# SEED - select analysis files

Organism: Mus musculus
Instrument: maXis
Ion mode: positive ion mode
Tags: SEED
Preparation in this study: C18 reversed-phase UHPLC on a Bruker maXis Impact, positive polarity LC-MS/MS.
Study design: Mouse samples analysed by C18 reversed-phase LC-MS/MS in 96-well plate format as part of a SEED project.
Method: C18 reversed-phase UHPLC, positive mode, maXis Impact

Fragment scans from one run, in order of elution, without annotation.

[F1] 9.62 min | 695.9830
[87.046,100]
[88.047,8]
[117.093,17]
[145.088,9]
[203.132,34]
[255.163,8]
[261.178,7]
[359.204,7]
[675.456,15]
[675.961,7]

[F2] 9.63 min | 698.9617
[87.046,23]
[145.087,4]
[203.128,6]
[226.955,4]
[261.173,2]
[359.208,4]
[675.459,5]
[675.964,2]
[676.460,3]
[698.961,100]

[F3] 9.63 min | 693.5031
[87.046,100]
[117.096,14]
[145.088,7]
[175.131,10]
[203.133,23]
[233.177,8]
[261.173,7]
[341.200,7]
[690.459,6]
[691.467,16]

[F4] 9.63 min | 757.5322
[99.081,72]
[117.094,100]
[175.137,67]
[186.126,85]
[216.925,49]
[447.301,77]
[563.378,60]

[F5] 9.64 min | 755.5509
[115.076,53]
[117.093,75]
[157.105,92]
[175.140,100]
[215.149,50]
[233.177,97]
[389.256,80]
[505.339,59]
[737.497,47]

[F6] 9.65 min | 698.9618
[87.046,31]
[200.126,4]
[203.130,7]
[341.199,3]
[417.248,2]
[533.334,2]
[649.424,3]
[675.456,8]
[675.962,5]
[698.962,100]

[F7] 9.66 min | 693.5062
[87.046,100]
[88.048,9]
[117.093,16]
[145.090,15]
[175.135,14]
[200.124,11]
[203.133,24]
[226.958,10]
[261.172,14]
[675.451,9]

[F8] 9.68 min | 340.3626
[88.078,12]
[340.363,100]

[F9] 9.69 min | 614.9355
[157.126,100]
[158.129,23]
[158.966,20]
[233.178,27]
[362.823,21]
[429.281,23]
[594.405,28]
[611.393,57]
[611.899,55]
[612.405,46]

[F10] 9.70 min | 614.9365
[99.082,48]
[115.078,27]
[157.126,100]
[158.127,37]
[362.830,34]
[594.425,47]
[611.392,62]
[611.895,95]
[612.398,43]
[613.400,29]

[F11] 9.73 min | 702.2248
[223.067,33]
[285.015,20]
[299.067,43]
[355.075,73]
[356.076,24]
[359.035,25]
[371.107,22]
[698.458,40]
[698.962,100]
[699.462,49]

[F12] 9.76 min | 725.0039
[87.046,100]
[88.051,16]
[117.094,26]
[145.090,21]
[200.128,17]
[203.133,26]
[204.138,14]
[258.167,18]
[341.201,13]
[417.251,12]
